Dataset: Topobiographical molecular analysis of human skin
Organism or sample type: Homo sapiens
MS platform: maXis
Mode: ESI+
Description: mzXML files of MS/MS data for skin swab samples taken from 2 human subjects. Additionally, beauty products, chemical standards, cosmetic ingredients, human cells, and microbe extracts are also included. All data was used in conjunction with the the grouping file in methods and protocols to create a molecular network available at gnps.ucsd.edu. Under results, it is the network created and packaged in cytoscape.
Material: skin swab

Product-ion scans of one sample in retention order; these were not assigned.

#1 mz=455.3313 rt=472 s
455.3313 ... 23%, 453.3462 ... 23%, 452.8432 ... 29%, 378.3553 ... 33%, 361.3296 ... 97%, 301.2144 ... 13%, 289.2304 ... 16%, 272.1963 ... 17%, 269.7186 ... 17%, 243.1760 ... 36%,
233.1725 ... 32%, 231.1938 ... 44%, 214.1549 ... 44%, 185.1362 ... 23%, 175.1317 ... 16%, 173.1525 ... 100%, 117.0904 ... 34%, 115.1109 ... 48%

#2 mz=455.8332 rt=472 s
453.3495 ... 15%, 378.3561 ... 32%, 362.3377 ... 17%, 361.3297 ... 100%, 291.2157 ... 16%, 289.2355 ... 12%, 272.1944 ... 20%, 243.1734 ... 24%, 234.1775 ... 10%, 233.1724 ... 19%,
231.1936 ... 26%, 214.1546 ... 23%, 185.1339 ... 20%, 175.1326 ... 13%, 173.1529 ... 49%, 133.0844 ... 14%, 117.0896 ... 25%, 115.1116 ... 23%

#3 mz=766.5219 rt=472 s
766.5122 ... 100%, 764.5385 ... 6%, 764.4899 ... 10%, 763.5266 ... 7%, 719.4430 ... 9%, 668.4447 ... 5%, 485.2575 ... 6%, 453.1107 ... 5%, 364.9398 ... 5%, 353.2645 ... 5%,
311.2928 ... 5%, 285.2077 ... 5%, 231.1934 ... 8%, 191.9792 ... 5%, 187.0663 ... 6%, 185.8880 ... 5%, 173.1150 ... 5%, 146.1194 ... 5%

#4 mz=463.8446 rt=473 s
463.8392 ... 89%, 461.3645 ... 13%, 456.3312 ... 18%, 455.8272 ... 55%, 455.3273 ... 100%, 453.8501 ... 21%, 453.3486 ... 30%, 452.8495 ... 27%, 384.3127 ... 20%, 383.3111 ... 63%,
301.2179 ... 16%, 272.1955 ... 14%, 243.1733 ... 31%, 231.1957 ... 31%, 214.1548 ... 36%, 185.1344 ... 17%, 173.1527 ... 78%, 115.1105 ... 24%

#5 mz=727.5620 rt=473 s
727.5548 ... 100%, 724.4816 ... 24%, 723.4869 ... 12%, 639.5069 ... 10%, 401.3598 ... 14%, 397.2410 ... 12%, 358.3343 ... 15%, 357.3361 ... 23%, 313.3096 ... 27%, 309.1873 ... 22%,
265.1647 ... 15%, 221.1372 ... 17%, 178.1139 ... 21%, 177.1106 ... 23%, 161.1157 ... 12%, 153.1607 ... 12%, 133.0850 ... 30%, 131.0647 ... 10%

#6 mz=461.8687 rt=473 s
455.8255 ... 25%, 455.3257 ... 100%, 453.8516 ... 19%, 453.3471 ... 39%, 452.8497 ... 62%, 383.3122 ... 63%, 289.2345 ... 15%, 272.6948 ... 12%, 272.1957 ... 27%, 269.7188 ... 20%,
243.1730 ... 21%, 233.1704 ... 13%, 231.1923 ... 14%, 214.1528 ... 35%, 185.1339 ... 30%, 173.1522 ... 76%, 117.0896 ... 11%, 115.1116 ... 19%

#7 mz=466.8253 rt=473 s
466.8186 ... 100%, 464.8502 ... 22%, 464.3463 ... 22%, 463.8421 ... 34%, 455.8266 ... 41%, 455.3286 ... 62%, 384.3128 ... 20%, 383.3149 ... 19%, 330.2426 ... 20%, 272.1939 ... 19%,
243.1747 ... 30%, 233.1740 ... 14%, 231.1922 ... 25%, 214.1534 ... 25%, 185.1344 ... 19%, 174.1578 ... 15%, 173.1504 ... 42%, 115.1088 ... 30%

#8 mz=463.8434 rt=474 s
463.8374 ... 100%, 456.3289 ... 23%, 455.8315 ... 52%, 455.3273 ... 96%, 454.8181 ... 19%, 452.8462 ... 46%, 384.3155 ... 36%, 383.3108 ... 73%, 371.2413 ... 18%, 301.2217 ... 28%,
272.1964 ... 24%, 269.7186 ... 22%, 231.1973 ... 36%, 215.1450 ... 19%, 214.1552 ... 75%, 185.1349 ... 27%, 173.1530 ... 34%, 115.1094 ... 40%

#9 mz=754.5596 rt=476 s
754.5543 ... 56%, 752.5745 ... 50%, 752.0732 ... 77%, 751.8203 ... 5%, 751.5689 ... 100%, 750.5349 ... 5%, 744.5540 ... 4%, 744.0491 ... 7%, 743.5613 ... 4%, 743.0681 ... 3%,
445.3173 ... 5%, 369.2557 ... 3%, 233.1750 ... 6%, 231.1914 ... 5%, 175.1331 ... 8%, 173.1526 ... 14%, 117.0896 ... 9%, 115.1098 ... 8%

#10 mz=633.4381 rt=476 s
633.4317 ... 100%, 631.4775 ... 4%, 612.4578 ... 1%, 554.4616 ... 4%, 380.1960 ... 2%, 372.7366 ... 2%, 362.1873 ... 2%, 361.3254 ... 1%, 334.0894 ... 1%, 283.2836 ... 2%,
279.1860 ... 1%, 251.1146 ... 1%, 221.1380 ... 1%, 177.1139 ... 2%, 173.1202 ... 1%, 153.9062 ... 1%, 135.0423 ... 1%, 117.0914 ... 2%

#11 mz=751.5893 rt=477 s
749.5380 ... 59%, 749.4153 ... 45%, 749.3168 ... 25%, 745.5469 ... 23%, 743.5610 ... 32%, 743.0613 ... 47%, 530.2784 ... 23%, 529.2800 ... 29%, 485.3475 ... 24%, 371.2373 ... 35%,
289.2383 ... 23%, 233.1816 ... 21%, 231.1991 ... 35%, 175.1306 ... 43%, 173.1537 ... 77%, 133.0847 ... 20%, 117.0893 ... 38%, 115.1110 ... 100%

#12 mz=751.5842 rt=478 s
749.5358 ... 42%, 749.4102 ... 22%, 746.5309 ... 15%, 743.5706 ... 22%, 487.3186 ... 20%, 369.2553 ... 26%, 356.7801 ... 18%, 309.2328 ... 20%, 307.7474 ... 15%, 234.1767 ... 15%,
233.1747 ... 34%, 231.1970 ... 17%, 175.1341 ... 22%, 173.1517 ... 100%, 157.1269 ... 14%, 145.1190 ... 27%, 117.0901 ... 46%, 115.1091 ... 38%

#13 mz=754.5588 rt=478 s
754.5531 ... 65%, 752.5760 ... 43%, 752.0745 ... 100%, 751.5709 ... 68%, 743.5590 ... 4%, 743.0526 ... 4%, 529.2795 ... 4%, 429.2794 ... 4%, 387.2666 ... 6%, 369.2505 ... 4%,
356.7783 ... 4%, 289.2346 ... 4%, 243.1741 ... 5%, 233.1762 ... 7%, 231.1938 ... 4%, 173.1511 ... 12%, 117.0906 ... 4%, 115.1121 ... 10%

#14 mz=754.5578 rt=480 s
754.5502 ... 98%, 752.5765 ... 67%, 752.0737 ... 98%, 751.5720 ... 100%, 750.5695 ... 4%, 750.4947 ... 5%, 744.0590 ... 5%, 743.5608 ... 9%, 743.0737 ... 8%, 429.2717 ... 4%,
405.3207 ... 5%, 330.2412 ... 7%, 233.1734 ... 6%, 231.1930 ... 9%, 175.1319 ... 5%, 173.1514 ... 20%, 117.0892 ... 8%, 115.1120 ... 14%

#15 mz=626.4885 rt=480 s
626.4811 ... 100%, 624.5189 ... 7%, 624.4435 ... 8%, 624.3286 ... 11%, 623.3431 ... 9%, 441.3466 ... 7%, 388.2718 ... 10%, 337.1071 ... 10%, 330.7400 ... 8%, 302.7026 ... 7%,
298.1710 ... 7%, 295.2122 ... 8%, 239.1498 ... 7%, 229.1445 ... 7%, 228.1794 ... 7%, 205.1031 ... 9%, 177.1127 ... 11%, 115.1090 ... 8%

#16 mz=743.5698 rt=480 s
741.8626 ... 20%, 740.5555 ... 20%, 414.8176 ... 20%, 365.7852 ... 21%, 356.7832 ... 18%, 328.7687 ... 19%, 328.2603 ... 21%, 301.2174 ... 38%, 298.7410 ... 19%, 273.2033 ... 18%,
269.7181 ... 29%, 233.1763 ... 30%, 231.1946 ... 58%, 214.1533 ... 19%, 175.1314 ... 26%, 173.1526 ... 100%, 117.0888 ... 26%, 115.1108 ... 39%

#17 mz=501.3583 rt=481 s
501.3531 ... 100%, 499.3647 ... 3%, 423.3810 ... 3%, 407.3619 ... 2%, 406.3590 ... 4%, 405.3562 ... 28%, 382.2806 ... 2%, 346.8256 ... 2%, 275.8144 ... 2%, 241.1412 ... 2%,
233.1647 ... 2%, 196.1211 ... 2%, 195.1213 ... 5%, 178.1002 ... 2%, 175.1350 ... 2%, 173.1506 ... 3%, 150.1312 ... 2%, 142.1169 ... 2%

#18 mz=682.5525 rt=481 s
682.5456 ... 100%, 666.5191 ... 20%, 665.5182 ... 30%, 618.3170 ... 5%, 606.4452 ... 5%, 603.4373 ... 15%, 559.4208 ... 8%, 383.3531 ... 5%, 367.1421 ... 5%, 365.1357 ... 8%,
359.3138 ... 6%, 339.3247 ... 10%, 337.1050 ... 6%, 221.1393 ... 8%, 189.1086 ... 5%, 177.1156 ... 7%, 133.0820 ... 11%, 131.0681 ... 6%

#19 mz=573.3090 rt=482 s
573.3022 ... 100%, 571.4028 ... 5%, 570.4821 ... 5%, 536.9674 ... 3%, 527.9984 ... 3%, 495.4479 ... 4%, 493.4200 ... 3%, 469.3413 ... 7%, 453.3604 ... 4%, 449.3727 ... 3%,
367.2639 ... 4%, 285.2411 ... 3%, 283.1719 ... 6%, 265.1034 ... 3%, 239.0847 ... 5%, 145.1227 ... 5%, 142.9377 ... 6%, 131.0043 ... 3%

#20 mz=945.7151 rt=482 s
945.7064 ... 4%, 575.3049 ... 9%, 574.3066 ... 23%, 573.3032 ... 100%, 493.3453 ... 6%, 472.3624 ... 13%, 471.3640 ... 39%, 453.3509 ... 6%, 405.3152 ... 4%, 347.2796 ... 4%,
291.2162 ... 6%, 289.2361 ... 4%, 233.1695 ... 5%, 232.1967 ... 5%, 231.1936 ... 16%, 175.1323 ... 5%, 173.1531 ... 28%, 115.1102 ... 7%

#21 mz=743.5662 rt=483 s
743.5629 ... 85%, 574.3157 ... 16%, 573.3091 ... 30%, 398.3323 ... 29%, 397.3273 ... 16%, 386.3128 ... 16%, 357.2842 ... 20%, 330.2386 ... 23%, 298.7343 ... 39%, 289.2360 ... 17%,
272.1928 ... 18%, 269.7165 ... 17%, 233.1738 ... 35%, 231.1938 ... 41%, 175.1299 ... 19%, 173.1529 ... 100%, 117.0891 ... 19%, 115.1100 ... 30%

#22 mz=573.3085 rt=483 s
573.3021 ... 100%, 570.4921 ... 3%, 570.4293 ... 3%, 495.4489 ... 4%, 494.4382 ... 11%, 493.3377 ... 2%, 469.3522 ... 4%, 469.2358 ... 3%, 454.3639 ... 4%, 453.3500 ... 4%,
449.3831 ... 3%, 315.3114 ... 3%, 273.1659 ... 3%, 266.0948 ... 3%, 239.0788 ... 2%, 151.0335 ... 4%, 142.9347 ... 3%, 115.1089 ... 2%

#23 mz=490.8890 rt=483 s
490.8860 ... 35%, 485.3488 ... 10%, 484.8498 ... 32%, 484.3472 ... 67%, 482.8711 ... 24%, 482.3700 ... 71%, 481.8689 ... 100%, 301.2176 ... 9%, 298.7382 ... 12%, 289.2351 ... 9%,
269.7183 ... 18%, 243.1746 ... 18%, 233.1723 ... 17%, 231.1946 ... 22%, 214.1531 ... 24%, 173.1529 ... 60%, 117.0908 ... 21%, 115.1104 ... 29%

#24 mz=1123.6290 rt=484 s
1123.6179 ... 38%, 1121.5499 ... 4%, 1023.6842 ... 5%, 1022.6726 ... 4%, 967.6935 ... 3%, 962.7390 ... 3%, 879.5935 ... 3%, 575.3032 ... 16%, 574.3071 ... 34%, 573.3032 ... 100%,
493.3509 ... 5%, 472.3587 ... 7%, 471.3568 ... 5%, 453.4024 ... 4%, 453.3565 ... 6%, 353.3053 ... 4%, 291.1712 ... 3%, 153.1252 ... 3%

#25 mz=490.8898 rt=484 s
490.8862 ... 27%, 485.3509 ... 12%, 484.8501 ... 36%, 484.3477 ... 93%, 482.8725 ... 18%, 482.3721 ... 62%, 481.8692 ... 100%, 298.7376 ... 10%, 289.2360 ... 7%, 272.1966 ... 12%,
269.7177 ... 13%, 243.1749 ... 23%, 233.1738 ... 8%, 231.1938 ... 16%, 214.1539 ... 18%, 173.1530 ... 53%, 117.0909 ... 17%, 115.1113 ... 21%

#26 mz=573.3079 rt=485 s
573.3037 ... 100%, 571.4604 ... 3%, 571.4058 ... 4%, 495.4389 ... 9%, 494.4377 ... 13%, 493.4071 ... 5%, 470.3492 ... 4%, 450.3763 ... 4%, 449.3102 ... 5%, 189.1467 ... 3%,
188.1309 ... 4%, 181.1477 ... 3%, 153.0907 ... 4%, 146.1217 ... 3%, 142.9378 ... 6%, 130.9997 ... 3%, 126.9828 ... 3%, 97.0992 ... 3%

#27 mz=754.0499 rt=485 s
754.0525 ... 58%, 752.0729 ... 91%, 751.5734 ... 100%, 750.4141 ... 3%, 744.5532 ... 3%, 743.5569 ... 8%, 743.0514 ... 8%, 313.1919 ... 2%, 291.2194 ... 4%, 289.2355 ... 3%,
233.1721 ... 3%, 231.1939 ... 6%, 175.1319 ... 7%, 173.1532 ... 15%, 118.0973 ... 3%, 117.0913 ... 6%, 115.1108 ... 12%, 115.0733 ... 3%

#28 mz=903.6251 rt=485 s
901.6016 ... 11%, 901.0850 ... 8%, 900.1482 ... 12%, 575.3036 ... 20%, 574.3047 ... 27%, 573.3015 ... 100%, 495.3478 ... 6%, 494.3615 ... 6%, 493.3418 ... 7%, 453.3539 ... 11%,
418.2947 ... 6%, 365.1750 ... 6%, 339.1009 ... 6%, 317.2065 ... 7%, 279.0927 ... 6%, 233.1767 ... 6%, 215.1593 ... 7%, 173.1549 ... 6%

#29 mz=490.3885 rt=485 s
490.3831 ... 31%, 484.8495 ... 29%, 484.3469 ... 58%, 483.3720 ... 8%, 482.8717 ... 16%, 482.3717 ... 60%, 481.8713 ... 100%, 301.2171 ... 11%, 298.7390 ... 11%, 272.1963 ... 15%,
269.7186 ... 19%, 243.1751 ... 20%, 233.1737 ... 11%, 231.1943 ... 21%, 214.1544 ... 19%, 173.1528 ... 55%, 117.0899 ... 10%, 115.1103 ... 25%

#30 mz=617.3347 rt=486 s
617.3301 ... 100%, 614.4240 ... 3%, 539.4682 ... 4%, 538.4648 ... 11%, 537.4305 ... 3%, 513.3761 ... 4%, 498.3908 ... 2%, 497.3779 ... 5%, 409.3568 ... 2%, 373.2779 ... 2%,
283.1062 ... 3%, 265.1015 ... 3%, 232.2002 ... 3%, 215.1390 ... 3%, 195.0588 ... 2%, 174.1615 ... 2%, 149.0151 ... 2%, 142.9366 ... 4%

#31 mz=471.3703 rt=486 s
407.2982 ... 8%, 376.3302 ... 9%, 367.2708 ... 9%, 349.2540 ... 13%, 340.1966 ... 7%, 291.2181 ... 14%, 234.1794 ... 11%, 233.1734 ... 33%, 215.1198 ... 8%, 199.1717 ... 9%,
175.1320 ... 97%, 173.1514 ... 36%, 157.1226 ... 11%, 118.0961 ... 19%, 117.0904 ... 100%, 115.1116 ... 31%, 115.0718 ... 10%, 108.0844 ... 8%

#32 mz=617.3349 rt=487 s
617.3290 ... 100%, 540.4796 ... 2%, 539.4714 ... 5%, 538.4661 ... 15%, 537.4300 ... 2%, 513.3771 ... 3%, 498.3861 ... 5%, 497.3796 ... 5%, 495.4398 ... 2%, 449.3208 ... 2%,
361.2716 ... 2%, 337.1066 ... 2%, 317.2378 ... 2%, 266.1112 ... 2%, 265.1079 ... 2%, 239.0877 ... 2%, 195.0587 ... 2%, 142.9365 ... 5%

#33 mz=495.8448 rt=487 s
495.8422 ... 92%, 493.8672 ... 25%, 493.3619 ... 61%, 492.8611 ... 100%, 485.3474 ... 11%, 484.8485 ... 45%, 484.3477 ... 53%, 330.2367 ... 9%, 301.2165 ... 15%, 272.1973 ... 20%,
243.1747 ... 26%, 233.1755 ... 7%, 231.1947 ... 12%, 214.1543 ... 22%, 185.1319 ... 22%, 174.1570 ... 8%, 173.1527 ... 31%, 115.1109 ... 19%

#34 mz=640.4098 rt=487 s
638.5229 ... 5%, 577.3575 ... 3%, 561.4225 ... 4%, 560.4178 ... 19%, 559.4176 ... 49%, 517.3918 ... 12%, 516.3961 ... 34%, 515.3887 ... 100%, 491.1842 ... 4%, 472.3723 ... 4%,
428.2137 ... 4%, 302.7164 ... 6%, 295.6872 ... 3%, 274.2219 ... 4%, 265.1683 ... 4%, 133.0833 ... 3%, 118.0973 ... 4%, 117.0972 ... 3%

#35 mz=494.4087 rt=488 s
494.4036 ... 26%, 492.3066 ... 19%, 449.3796 ... 44%, 447.2921 ... 20%, 429.2797 ... 19%, 371.2389 ... 27%, 347.2755 ... 19%, 289.2323 ... 36%, 283.1731 ... 24%, 243.1748 ... 48%,
232.1972 ... 28%, 231.1934 ... 37%, 214.1533 ... 96%, 185.1332 ... 33%, 174.1582 ... 36%, 173.1530 ... 100%, 117.0900 ... 31%, 115.1104 ... 68%

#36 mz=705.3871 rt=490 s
705.3824 ... 100%, 703.5051 ... 8%, 697.4773 ... 3%, 695.9974 ... 2%, 695.4968 ... 2%, 695.0001 ... 3%, 617.3251 ... 2%, 601.4329 ... 2%, 586.4366 ... 6%, 585.4332 ... 24%,
582.4930 ... 6%, 542.4036 ... 2%, 541.4059 ... 3%, 365.1303 ... 5%, 323.2943 ... 2%, 239.0853 ... 2%, 221.1345 ... 2%, 195.0590 ... 4%

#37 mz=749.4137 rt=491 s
749.4075 ... 100%, 743.5591 ... 14%, 661.3632 ... 13%, 648.4713 ... 11%, 630.4633 ... 16%, 629.4602 ... 43%, 405.3149 ... 10%, 301.2111 ... 10%, 299.2396 ... 12%, 298.7398 ... 17%,
289.2379 ... 14%, 272.1952 ... 15%, 269.7164 ... 21%, 241.1952 ... 10%, 233.1737 ... 17%, 231.1933 ... 24%, 173.1528 ... 31%, 117.0888 ... 12%

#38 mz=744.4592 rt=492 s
663.4332 ... 4%, 649.4765 ... 8%, 648.4710 ... 41%, 647.4690 ... 100%, 643.5140 ... 4%, 629.4577 ... 9%, 619.4203 ... 3%, 405.3157 ... 3%, 298.7429 ... 4%, 289.2380 ... 4%,
269.7166 ... 4%, 243.1759 ... 5%, 233.1725 ... 8%, 231.1954 ... 9%, 174.1554 ... 3%, 173.1523 ... 16%, 117.0896 ... 6%, 115.1112 ... 7%

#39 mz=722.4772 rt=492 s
720.3348 ... 5%, 719.5057 ... 7%, 661.3622 ... 7%, 647.4713 ... 23%, 644.5099 ... 5%, 643.5162 ... 42%, 642.5110 ... 100%, 628.5239 ... 6%, 627.5206 ... 29%, 626.5213 ... 42%,
625.4844 ... 18%, 599.4968 ... 6%, 598.4816 ... 6%, 586.4600 ... 4%, 585.4329 ... 5%, 327.7599 ... 5%, 313.1791 ... 4%, 133.0862 ... 6%

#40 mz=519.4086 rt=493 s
519.4020 ... 100%, 517.3395 ... 13%, 513.3675 ... 18%, 511.8947 ... 13%, 511.3936 ... 37%, 510.8889 ... 63%, 482.3716 ... 10%, 441.3524 ... 14%, 405.3094 ... 11%, 330.2338 ... 11%,
299.2361 ... 14%, 269.7209 ... 21%, 251.1859 ... 12%, 231.1944 ... 19%, 175.1283 ... 12%, 173.1532 ... 32%, 117.0920 ... 11%, 115.1106 ... 15%

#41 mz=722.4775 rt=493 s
720.4030 ... 2%, 719.5814 ... 2%, 647.4711 ... 19%, 645.5279 ... 3%, 644.5172 ... 12%, 643.5183 ... 31%, 642.5143 ... 100%, 628.5275 ... 4%, 627.5199 ... 10%, 626.5161 ... 21%,
625.4850 ... 9%, 603.4309 ... 2%, 598.4860 ... 4%, 473.1288 ... 2%, 421.3053 ... 2%, 385.4367 ... 2%, 109.0643 ... 2%, 89.0585 ... 2%

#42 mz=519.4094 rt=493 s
519.4061 ... 85%, 513.8737 ... 20%, 513.3672 ... 54%, 511.8923 ... 42%, 511.3926 ... 82%, 510.8888 ... 100%, 327.7615 ... 13%, 311.2937 ... 23%, 301.2193 ... 14%, 289.2340 ... 13%,
270.7251 ... 13%, 270.2189 ... 12%, 269.7176 ... 32%, 233.1712 ... 25%, 231.1959 ... 41%, 175.1333 ... 12%, 173.1536 ... 50%, 117.0899 ... 17%

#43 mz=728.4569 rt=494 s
650.4769 ... 7%, 649.4698 ... 11%, 648.4733 ... 41%, 647.4693 ... 100%, 645.5267 ... 4%, 642.4984 ... 3%, 627.5305 ... 4%, 626.5095 ... 3%, 605.4473 ... 11%, 604.4502 ... 23%,
603.4437 ... 74%, 519.7393 ... 3%, 313.2531 ... 3%, 299.7179 ... 3%, 287.1516 ... 3%, 243.1759 ... 3%, 215.1565 ... 4%, 186.0398 ... 3%

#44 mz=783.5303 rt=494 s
781.5424 ... 5%, 780.5116 ... 6%, 707.4689 ... 7%, 692.4973 ... 6%, 691.4969 ... 84%, 688.5414 ... 9%, 687.5413 ... 44%, 686.5395 ... 100%, 670.5284 ... 4%, 669.5140 ... 6%,
549.4507 ... 4%, 308.0285 ... 3%, 307.2649 ... 3%, 269.1295 ... 4%, 243.1511 ... 5%, 219.1732 ... 4%, 141.1114 ... 4%, 114.1043 ... 4%

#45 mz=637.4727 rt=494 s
637.4713 ... 55%, 629.4582 ... 9%, 628.9601 ... 9%, 573.0042 ... 7%, 561.4319 ... 10%, 560.4235 ... 40%, 559.4182 ... 100%, 555.4618 ... 14%, 554.4619 ... 29%, 449.7902 ... 7%,
395.3673 ... 8%, 303.2667 ... 8%, 177.1102 ... 12%, 144.0742 ... 7%, 141.1586 ... 7%, 133.0845 ... 9%, 113.0576 ... 7%, 97.1012 ... 7%

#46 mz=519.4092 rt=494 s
519.4039 ... 76%, 514.3711 ... 8%, 513.8696 ... 17%, 513.3697 ... 38%, 511.8956 ... 26%, 511.3928 ... 71%, 510.8901 ... 100%, 298.7381 ... 12%, 272.1955 ... 8%, 269.7178 ... 19%,
243.1746 ... 10%, 233.1719 ... 13%, 231.1952 ... 16%, 214.1533 ... 8%, 175.1314 ... 8%, 173.1524 ... 41%, 117.0903 ... 10%, 115.1113 ... 21%

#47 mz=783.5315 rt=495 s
768.5187 ... 4%, 707.4789 ... 9%, 692.4971 ... 5%, 691.4962 ... 80%, 689.5385 ... 4%, 689.1061 ... 4%, 688.5464 ... 4%, 687.5391 ... 40%, 686.5377 ... 100%, 640.9198 ... 4%,
482.3542 ... 3%, 286.9865 ... 4%, 227.1967 ... 4%, 175.1271 ... 3%, 153.0982 ... 5%, 135.0954 ... 5%, 113.0851 ... 3%, 109.0990 ... 3%

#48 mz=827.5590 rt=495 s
758.0221 ... 5%, 736.5156 ... 14%, 735.5209 ... 100%, 732.5640 ... 14%, 731.5688 ... 48%, 730.5678 ... 100%, 713.5316 ... 6%, 691.4880 ... 5%, 682.4470 ... 5%, 543.3812 ... 5%,
369.3281 ... 5%, 303.1178 ... 5%, 247.1480 ... 5%, 233.1727 ... 8%, 216.1667 ... 5%, 185.1297 ... 5%, 177.1126 ... 8%, 131.1022 ... 4%

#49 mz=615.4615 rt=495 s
615.4559 ... 100%, 613.0629 ... 8%, 612.4619 ... 11%, 609.4107 ... 14%, 608.6649 ... 8%, 607.9449 ... 9%, 606.9422 ... 10%, 597.5280 ... 7%, 539.9155 ... 7%, 359.9585 ... 8%,
301.2149 ... 8%, 299.2371 ... 13%, 291.2139 ... 8%, 270.2199 ... 8%, 164.1059 ... 8%, 155.0948 ... 8%, 133.0826 ... 14%, 124.0804 ... 8%

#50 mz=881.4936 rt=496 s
881.4865 ... 100%, 879.6487 ... 5%, 878.6412 ... 4%, 802.6255 ... 5%, 793.4307 ... 9%, 782.5697 ... 4%, 781.5588 ... 13%, 780.5532 ... 19%, 779.5540 ... 11%, 762.5460 ... 17%,
761.5397 ... 28%, 750.4102 ... 8%, 749.4109 ... 12%, 539.8461 ... 4%, 427.2994 ... 7%, 353.1484 ... 6%, 298.7273 ... 4%, 203.1617 ... 4%

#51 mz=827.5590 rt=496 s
824.6306 ... 8%, 736.5240 ... 11%, 735.5201 ... 90%, 732.5718 ... 15%, 731.5670 ... 73%, 730.5632 ... 100%, 707.5015 ... 12%, 365.1333 ... 8%, 327.7528 ... 9%, 312.7501 ... 8%,
291.2187 ... 11%, 249.2308 ... 10%, 177.1112 ... 10%, 175.1323 ... 9%, 173.1526 ... 8%, 125.1012 ... 8%, 117.0853 ... 8%, 115.1068 ... 12%

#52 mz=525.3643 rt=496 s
525.3614 ... 42%, 523.3854 ... 17%, 522.8841 ... 57%, 522.3843 ... 100%, 521.8822 ... 56%, 514.3719 ... 27%, 513.8711 ... 31%, 513.3701 ... 19%, 301.7167 ... 7%, 301.2155 ... 7%,
272.1954 ... 10%, 243.1749 ... 8%, 231.1941 ... 7%, 214.1527 ... 17%, 185.1340 ... 8%, 174.1535 ... 7%, 173.1522 ... 15%, 115.1108 ... 16%

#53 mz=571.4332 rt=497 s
571.4296 ... 100%, 569.9292 ... 13%, 569.4385 ... 23%, 569.3926 ... 17%, 568.4779 ... 16%, 565.3897 ... 22%, 563.9141 ... 14%, 563.4200 ... 27%, 562.9149 ... 50%, 341.3363 ... 13%,
265.0938 ... 10%, 221.1350 ... 12%, 177.1060 ... 11%, 174.1393 ... 10%, 171.0130 ... 10%, 133.0844 ... 10%, 124.0782 ... 9%, 112.0978 ... 10%

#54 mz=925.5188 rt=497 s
925.5146 ... 19%, 924.0099 ... 6%, 923.0124 ... 37%, 922.0093 ... 100%, 790.9848 ... 4%, 789.9874 ... 11%, 678.9774 ... 5%, 677.9777 ... 15%, 565.9639 ... 9%, 454.9330 ... 4%,
433.9392 ... 6%, 411.9400 ... 5%, 339.9380 ... 4%, 321.9305 ... 9%, 319.9292 ... 5%, 299.9273 ... 4%, 247.9336 ... 4%, 229.9203 ... 6%

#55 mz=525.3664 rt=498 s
525.3627 ... 52%, 523.3873 ... 24%, 522.8854 ... 63%, 522.3835 ... 100%, 521.8831 ... 65%, 514.8745 ... 6%, 514.3703 ... 24%, 513.8689 ... 42%, 513.3680 ... 30%, 272.6952 ... 7%,
272.1948 ... 13%, 243.1736 ... 15%, 231.1922 ... 11%, 214.1528 ... 14%, 185.1328 ... 7%, 174.1548 ... 6%, 173.1523 ... 22%, 115.1105 ... 13%

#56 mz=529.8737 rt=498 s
529.8733 ... 100%, 524.9031 ... 24%, 522.8600 ... 19%, 522.3633 ... 18%, 521.8546 ... 63%, 521.3528 ... 46%, 518.8888 ... 17%, 396.2612 ... 12%, 345.2500 ... 12%, 289.0886 ... 13%,
280.1900 ... 18%, 247.0488 ... 14%, 235.0537 ... 12%, 231.1962 ... 12%, 227.1284 ... 14%, 175.1297 ... 19%, 173.1528 ... 25%, 115.1101 ... 28%

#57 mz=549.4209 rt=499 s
549.4142 ... 100%, 547.4274 ... 17%, 543.8841 ... 20%, 543.3869 ... 17%, 541.9006 ... 9%, 541.4049 ... 39%, 540.9019 ... 48%, 510.8932 ... 8%, 477.3370 ... 8%, 417.2301 ... 8%,
415.2547 ... 8%, 310.9524 ... 9%, 199.1295 ... 8%, 177.1164 ... 8%, 146.0953 ... 9%, 134.0920 ... 8%, 133.0859 ... 23%, 111.0729 ... 11%

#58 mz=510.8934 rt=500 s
510.8920 ... 96%, 405.3167 ... 10%, 347.2795 ... 14%, 298.7387 ... 26%, 291.2137 ... 16%, 289.2348 ... 17%, 272.7023 ... 11%, 272.1963 ... 12%, 270.2205 ... 18%, 269.7170 ... 31%,
243.1767 ... 19%, 231.1947 ... 40%, 214.1527 ... 11%, 175.1324 ... 12%, 174.1524 ... 11%, 173.1528 ... 100%, 117.0894 ... 25%, 115.1107 ... 44%

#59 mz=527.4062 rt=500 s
527.4029 ... 34%, 525.8633 ... 12%, 525.3626 ... 39%, 524.8619 ... 100%, 524.3591 ... 95%, 521.8607 ... 8%, 521.3641 ... 4%, 519.8876 ... 9%, 519.3947 ... 7%, 518.8909 ... 22%,
395.7270 ... 3%, 393.2419 ... 4%, 387.3789 ... 3%, 191.1315 ... 3%, 177.1112 ... 6%, 174.1575 ... 3%, 133.0845 ... 5%, 117.0861 ... 4%

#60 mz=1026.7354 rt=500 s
1026.7344 ... 100%, 1024.7977 ... 3%, 1024.7124 ... 2%, 1023.7852 ... 6%, 1023.7141 ... 2%, 1022.7803 ... 11%, 1021.7775 ... 5%, 819.7032 ... 1%, 289.2376 ... 1%, 231.1903 ... 2%,
173.1532 ... 1%, 160.1466 ... 1%, 129.0907 ... 1%, 116.1136 ... 1%, 115.1119 ... 1%
